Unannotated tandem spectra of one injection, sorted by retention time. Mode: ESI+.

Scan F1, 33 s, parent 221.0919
strong (>30%): 130.0648 132.0438 158.0607 175.0841 221.0880
medium (5-30%): 84.0779 86.1011 107.0486 108.0540 110.0734 120.0819 122.0948 131.0684 132.1058 133.0368 134.0517 143.1204 156.0766 157.0739 176.0855 187.0619 204.0752

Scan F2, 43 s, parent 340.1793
strong (>30%): 84.0417 86.0593 86.0963 101.0679 110.0691 115.0915 116.0720 120.0771 122.0706 125.0711 129.1011 147.0762 150.0616 172.0715 177.1015 227.1047 244.1247 266.1249 288.1353 316.6556 321.1461 323.1442

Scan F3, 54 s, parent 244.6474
strong (>30%): 197.0909
medium (5-30%): 84.0800 120.0791 121.0675 129.0200 129.1035 141.0633 142.0316 142.1175 144.0856 147.1111 154.0734 170.0280 181.0277 201.1234 202.0984 217.1331 226.0683 228.8111 229.1063 242.1332 243.0880

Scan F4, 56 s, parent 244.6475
strong (>30%): 197.0923
medium (5-30%): 120.0787 123.0536 129.1011 137.0724 141.0656 142.0708 147.0762 153.1061 176.9893 198.0942 201.0672 201.1091
weak (<5%): 86.0986 110.0778 112.0762 130.0579 163.1397 202.0409 208.1259 222.0622 243.1325

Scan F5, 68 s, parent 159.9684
strong (>30%): 143.0136
medium (5-30%): 90.9470 99.9492 100.9418 120.0447 126.0083 127.0400 131.9745 132.0847 136.8421 136.9532 139.0161 141.9576 144.0603 144.0782 144.1658 146.9578 148.9870 153.9575 154.9426 158.0130 159.9691

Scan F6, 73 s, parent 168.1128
strong (>30%): 168.1110
medium (5-30%): 84.9613 98.0577 98.0981 109.0817 111.0459 125.9827 139.1059 149.0755 153.0841 154.0814 162.0003
weak (<5%): 84.0783 125.0024 126.0917 144.9814 152.0363 162.9833

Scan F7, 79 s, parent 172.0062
strong (>30%): 172.0080
medium (5-30%): 114.9472 115.0025 125.0910 127.0465 129.9312 129.9979 131.9272 134.9445 143.1178 150.0148 153.9973 161.0399

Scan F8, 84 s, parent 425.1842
strong (>30%): 343.6542 425.1815
medium (5-30%): 84.0456 127.0886 136.0737 144.0797 147.0376 153.0504 155.0824 165.0588 189.0742 197.1286 207.0991 245.0699 264.1317 272.1585 301.1673 314.1407 370.0657 391.1829 407.1839 423.2547

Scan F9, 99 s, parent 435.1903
strong (>30%): 161.0506 293.1272 303.1149 321.1233 339.1309
medium (5-30%): 143.0399 155.0810 171.0359 179.0583 189.0428 207.0549 225.0656 229.1094 258.1037 275.1150 287.1846 294.1341 316.1437 343.1212 404.2101 433.2505 433.2693

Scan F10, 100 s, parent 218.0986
strong (>30%): 113.0360 122.0408 161.0642 170.0688 207.0534
medium (5-30%): 104.0296 121.0835 143.0014 152.0682 160.0730 171.0303 189.0483 213.0680
weak (<5%): 84.9578 102.9668 114.0343 134.0722 162.0699 176.0677 179.0155 179.0544 195.0586

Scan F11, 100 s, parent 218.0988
strong (>30%): 113.0358 122.0408 161.0646 170.0693
medium (5-30%): 86.0953 97.0661 104.0306 124.9934 130.0661 152.0643 161.0151 189.0423 207.0533
weak (<5%): 84.9570 98.9705 120.0845 143.0082 153.0171 162.0641 171.0351 179.0509 209.1004

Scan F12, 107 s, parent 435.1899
strong (>30%): 143.0369 161.0492 189.0419 207.0527 293.1270 303.1080 321.1195 339.1324 433.2384
medium (5-30%): 120.0794 153.0212 171.0355 179.0610 198.0500 225.0664 227.1381 241.0957 247.1219 275.1174 294.1313 322.1275 362.1377

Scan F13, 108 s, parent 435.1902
strong (>30%): 293.1245 321.1213 339.1320
medium (5-30%): 84.0794 143.0397 153.0215 161.0483 171.0327 179.0586 189.0430 207.0520 225.0650 227.1393 235.0539 247.1193 253.0597 275.1186 303.1136 322.1233 340.1338 341.1252 433.2150

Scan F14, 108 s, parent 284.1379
strong (>30%): 161.0659 170.0697 207.0516 218.0986
medium (5-30%): 104.0331 110.9731 113.0363 115.0731 122.0410 128.9812 152.0611 155.0670 163.0623 171.0318 179.0224 189.0447 225.0614 227.1040 227.1340 243.0552 261.0636 279.0755

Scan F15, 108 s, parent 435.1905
strong (>30%): 293.1269 321.1221 339.1313
medium (5-30%): 86.0939 143.0374 161.0469 171.0345 179.0582 189.0431 207.0555 211.1444 225.0630 235.0513 247.1205 275.1149 294.1299 303.1095 322.1243 340.1346 433.2251
weak (<5%): 229.1112 344.1379

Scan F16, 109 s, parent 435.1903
strong (>30%): 189.0427 207.0539 293.1269 303.1115 321.1227 339.1319
medium (5-30%): 125.0285 143.0338 153.0227 161.0488 171.0321 179.0584 211.1493 225.0599 227.1379 247.1211 255.0854 275.1124 294.1309 322.1294 340.1375 433.2205

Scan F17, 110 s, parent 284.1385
strong (>30%): 113.0342 122.0406 155.0668 161.0645 170.0705 207.0546 218.0985 227.1385
medium (5-30%): 104.0318 110.9758 115.0745 120.0804 143.0363 146.9996 165.0082 171.0328 171.0745 179.0565 189.0361 225.0620 243.0546 261.0603

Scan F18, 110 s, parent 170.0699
strong (>30%): 85.0796 88.0218 97.9901 101.1315 110.9802 119.0173 122.0399 125.0335 127.0580 128.9910 141.0486 144.0622 146.9997 153.0763 161.0637 164.9788
medium (5-30%): 101.0975 128.9741

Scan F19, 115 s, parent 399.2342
strong (>30%): 399.2384
medium (5-30%): 86.0934 112.0838 116.0656 129.0985 130.0624 141.0040 143.0797 143.1168 163.0814 195.0738 209.0911 225.1691 229.1478 230.1642 248.1008 286.1506 287.1495 325.1654 351.1263 367.8955 370.1436

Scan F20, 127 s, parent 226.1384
strong (>30%): 125.0690 181.0980
medium (5-30%): 91.0562 116.0713 119.0494 136.0755 153.1019 175.1133
weak (<5%): 114.0500 129.1073 141.1120 153.0647 172.0295 207.1172 226.1376

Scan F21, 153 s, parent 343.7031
strong (>30%): 142.0977 214.1302 229.1548
medium (5-30%): 112.0864 120.0805 127.0867 155.0818 156.0947 157.1077 169.1081 183.1493 186.1344 197.1033 217.1323 230.1587 311.1823
weak (<5%): 215.1317 310.1992

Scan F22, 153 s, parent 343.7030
strong (>30%): 142.0975 214.1300 229.1548
medium (5-30%): 112.0862 120.0805 127.0859 155.0807 156.0949 157.1079 169.1085 186.1344 197.1030 230.1581 311.1821
weak (<5%): 183.1482 215.1320 216.1332 217.1315

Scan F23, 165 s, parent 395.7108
strong (>30%): 86.0963 120.0798 136.0753 217.1334 229.1575 233.1291 245.1285
medium (5-30%): 110.0702 116.0676 119.0492 127.0849 137.0745 155.0842 173.1291 175.0880 183.1460 218.1381 239.1309 261.1205 302.1521 371.2076 383.2279

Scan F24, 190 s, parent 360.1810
strong (>30%): 156.0796 270.1484 282.1498 300.1583 360.1836
medium (5-30%): 103.0376 129.0625 141.0684 167.0701 168.0802 169.0853 170.0971 181.0883 182.0961 185.0825 223.0842 254.1577 258.1502 296.1646 314.1743 324.1510 342.1691

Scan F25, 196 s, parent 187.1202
strong (>30%): 187.1220
medium (5-30%): 101.9575 106.0678 110.0797 124.0921 126.0562 132.0794 134.9579 143.0859 145.0952 145.9669 146.0642 152.0659 159.9688 161.1304 163.1046 165.0706 170.0766 181.9509

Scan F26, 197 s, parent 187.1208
strong (>30%): 187.1174
medium (5-30%): 84.0786 100.9055 107.0517 115.0366 124.1185 125.0924 138.9970 146.9596 153.0645 158.0436 162.9033 166.0072 166.9144 170.0677 172.0748 173.0814
weak (<5%): 79.0487

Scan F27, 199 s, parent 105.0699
strong (>30%): 105.0688
medium (5-30%): 103.0512

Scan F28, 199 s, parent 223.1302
strong (>30%): 171.0443 200.0824 221.0994 223.1295
medium (5-30%): 81.0430 90.9488 115.0554 139.0609 145.9755 149.0388 177.9465 181.1242 182.9577 190.9981 196.9757 198.9915 205.1586 207.0157 207.0513 208.0432 209.0086 210.0106

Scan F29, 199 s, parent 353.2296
strong (>30%): 353.2310
medium (5-30%): 110.0726 124.0556 124.1177 137.0654 137.1003 142.0441 149.0465 158.0003 190.1125 191.1472 194.1163 209.1276 225.0545 236.1195 250.0755 265.0214 307.0874 310.2159 311.1714 315.1930 351.0775

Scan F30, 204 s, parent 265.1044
strong (>30%): 265.1038
medium (5-30%): 85.0628 153.0515 215.1152 224.1256 233.1314 242.1369
weak (<5%): 110.9745 115.0518 128.9862 130.0593 136.0314 184.0824 193.0879 195.1055 203.1834 206.1042 232.1402 239.9692 241.1044 244.0529 244.1276

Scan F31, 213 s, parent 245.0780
strong (>30%): 98.0604 154.0716 242.1015 245.0767
medium (5-30%): 83.0483 86.0948 87.1024 95.0162 120.0847 140.0490 141.0734 152.0495 155.1028 178.9749 180.0080 184.0269 197.1303 205.0918 216.1141 217.1266 233.0981

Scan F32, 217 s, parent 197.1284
strong (>30%): 197.1278
medium (5-30%): 98.0599 98.0923 100.0774 105.0712 112.0264 121.0984 124.1122 138.0565 141.1470 152.0305 153.0645 154.0671 174.9830 184.0731
weak (<5%): 135.0760

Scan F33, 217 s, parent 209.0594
strong (>30%): 152.0630 209.0598
medium (5-30%): 86.0978 153.0708 154.0741 192.0443
weak (<5%): 112.0236 113.0352 114.0900 125.9837 127.0580 129.0716 138.1255 145.9913 146.9998 152.0198 155.0674 159.1185 167.0900 179.0616 183.1522 191.1160

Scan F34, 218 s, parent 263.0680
strong (>30%): 263.0696
medium (5-30%): 80.9961 112.0994 149.1310 151.9442 156.0766 167.0233 172.9649 184.9871 192.1011 193.0423 205.0299 207.1271 210.0107 218.1545 220.9981 225.0575 241.0526 246.1280 246.1464 258.0634 261.1749

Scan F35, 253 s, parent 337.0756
strong (>30%): 337.0726
medium (5-30%): 123.1173 140.0680 195.0340 212.0616 243.0420 243.1119 244.1563 250.0361 261.0644 275.0191 275.0967 275.1221 294.9595 296.9265 299.0562 301.1073 301.2402 317.0439 331.1148 335.0488 335.2240

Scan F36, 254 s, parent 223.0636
strong (>30%): 84.9581 119.0665 123.1141 133.0123 151.0239 151.0742 153.0671 163.0698 177.0562 180.9725 187.0211 189.0586 194.9767 195.0329 198.9522 198.9850 205.0256 209.0122 210.0059

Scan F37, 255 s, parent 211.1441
strong (>30%): 211.1460
medium (5-30%): 86.0772 86.0910 93.0352 138.1266 138.1422 166.1139 171.1152 185.1045 189.0797
weak (<5%): 88.9092 98.0619 126.1252 139.1286 150.0122 183.0182 183.1523 199.0647 200.0009

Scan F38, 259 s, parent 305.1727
strong (>30%): 305.1705
medium (5-30%): 91.0540 97.0987 115.0384 158.0065 212.2429 242.0000 243.1474 249.8805 270.8725
weak (<5%): 120.0833 266.0892 292.8349 303.1845 303.3089

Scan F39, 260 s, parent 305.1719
strong (>30%): 305.1717
medium (5-30%): 91.0535 159.0905 170.8626 212.2342
weak (<5%): 108.0831 109.0750 170.9792 179.0996 188.9881 197.1292 205.9642 232.0511 249.0073 263.0111 267.1009 286.0359 288.9404 299.9413 301.0808 303.1944 303.3063

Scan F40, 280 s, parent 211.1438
strong (>30%): 211.1464
medium (5-30%): 86.0951 154.0629 194.1392
weak (<5%): 84.9585 98.0554 98.0941 139.1257 146.9950 156.0193 180.1246 183.1466 185.1645 193.1341 198.9378

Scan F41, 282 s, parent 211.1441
strong (>30%): 211.1460
medium (5-30%): 86.0970 98.0556 138.1305 153.0653 154.0729 155.0784 166.0947 167.1007 175.9453 183.1500 193.0939

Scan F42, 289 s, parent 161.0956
strong (>30%): 161.0983
medium (5-30%): 105.0304 106.0745 115.0676 117.0686 128.0618 131.0490 133.0982 135.0582 137.9599 141.0675 141.9558 144.9835 146.0743 153.0406

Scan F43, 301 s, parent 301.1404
strong (>30%): 301.1430
medium (5-30%): 113.0558 131.9262 142.0398 143.9988 171.0158 171.1416 184.0359 185.1257 207.0471 222.9328 230.0575 245.0762 254.9955 275.1008 282.0928 297.0786
weak (<5%): 121.0112 183.9976 264.0607 283.2705 296.0982

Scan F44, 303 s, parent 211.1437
strong (>30%): 211.1459
medium (5-30%): 86.0981 154.0713
weak (<5%): 127.0824 129.1385 164.0827 183.0974 184.0619 192.0502

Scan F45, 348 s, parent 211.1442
strong (>30%): 211.1460
medium (5-30%): 86.0949 102.9719 113.0722 127.0526 138.1244 140.1454 143.9946 148.9742 152.0016 170.9547 171.0383 178.1115 183.1444 185.7775 206.0335

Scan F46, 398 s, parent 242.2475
strong (>30%): 242.2512
medium (5-30%): 152.0608 179.0738 198.1831 207.1470 209.0529 215.0242 217.1297 217.9338 238.8936
weak (<5%): 120.0823 211.9717

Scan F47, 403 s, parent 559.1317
strong (>30%): 559.1300
medium (5-30%): 84.0806 215.1353 220.0191 225.0415 271.1022 301.0580 301.2163 311.0039 357.0659 460.1552
weak (<5%): 224.0633 227.0359 248.8352 268.9972 310.8352 348.6997 353.2047 363.0397 365.8013 419.0028 516.1784

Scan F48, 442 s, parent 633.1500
strong (>30%): 633.1498
medium (5-30%): 223.0628 301.0617 371.1146 373.0992
weak (<5%): 190.9001 225.0491 226.0130 226.0602 227.0397 268.9745 288.0164 289.0428 299.0790 313.0212 343.9339 356.0728 357.0652 358.0615 417.0846 431.0836 529.6349

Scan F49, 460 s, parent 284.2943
strong (>30%): 284.2966
medium (5-30%): 83.0837 84.0810 97.1027 263.8813 279.9024
weak (<5%): 115.9650 116.9904 133.0465 141.1596 146.0223 148.9745 191.0208 194.9819 199.0404 201.0424 217.8622 228.1914 241.1313 256.8994 267.2782 282.2894

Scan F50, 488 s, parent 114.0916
strong (>30%): 114.0894
medium (5-30%): 83.0607 90.0026 96.0797
weak (<5%): 74.9396

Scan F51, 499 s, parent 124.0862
strong (>30%): 124.0857
medium (5-30%): 82.0644

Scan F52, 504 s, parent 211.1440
strong (>30%): 211.1457
medium (5-30%): 86.0945 93.0705 140.1340 154.0675
weak (<5%): 83.0878 98.0473 114.0902 164.0695

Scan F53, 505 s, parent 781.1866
strong (>30%): 781.1890
medium (5-30%): 149.0541 225.0422 301.0582 342.7689 355.0645 356.0687 360.0236 371.1009 372.1047 373.0984 615.5640 694.0024 779.5076
weak (<5%): 204.0638 284.9985 299.0672 300.0552 357.0659 374.1023 430.0836 447.1122

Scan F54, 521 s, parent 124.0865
strong (>30%): 124.0871
medium (5-30%): 106.0729

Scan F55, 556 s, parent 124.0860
strong (>30%): 124.0871
weak (<5%): 106.0746

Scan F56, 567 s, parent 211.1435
strong (>30%): 211.1406
medium (5-30%): 81.0724 86.0964 101.0736 107.0924 150.1305 184.1597 193.1393
weak (<5%): 150.1076 168.0795 184.1004

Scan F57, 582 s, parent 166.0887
strong (>30%): 120.0776 139.1226
medium (5-30%): 80.9483 83.0589 113.0693 121.0741 121.0904 124.0835 125.0706 149.0718 150.0940 155.0654

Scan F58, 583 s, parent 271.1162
strong (>30%): 271.1182
medium (5-30%): 165.1274 173.9526 197.0719 232.1278 240.1749 252.0860 254.2496 256.2650

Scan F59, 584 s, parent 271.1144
strong (>30%): 271.1145
medium (5-30%): 95.0880 138.1036 158.1167 159.0689 181.9499 201.0199 203.0261 205.0637 227.0281 255.2500 269.1376 269.2654

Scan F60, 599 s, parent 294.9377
strong (>30%): 90.9768 158.9612
medium (5-30%): 97.1070 123.0392 198.1146 226.1151 226.9411 226.9740 255.1791
weak (<5%): 83.0840 92.9785 109.1007 128.1043 155.0791 155.8154 165.0587 185.2006 237.1177 239.8815 254.2490

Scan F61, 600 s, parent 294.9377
strong (>30%): 90.9760 158.9619
medium (5-30%): 84.0872 101.0272 112.1290 115.9645 151.0313 158.1842 159.0166 181.1946 193.0999 226.9502 233.1237

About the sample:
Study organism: Homo sapiens
Acquired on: maXis
Preparation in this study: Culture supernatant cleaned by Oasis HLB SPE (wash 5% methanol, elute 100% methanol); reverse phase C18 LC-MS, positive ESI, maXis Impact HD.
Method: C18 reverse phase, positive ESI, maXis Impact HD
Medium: reinforced clostridial medium
Material: culture supernatant
Extract: SPE, 100% methanol elution
Setting: anaerobic
Strain: Propionibacterium acnes HL025PA2
Project: HMP cultures full set
Repository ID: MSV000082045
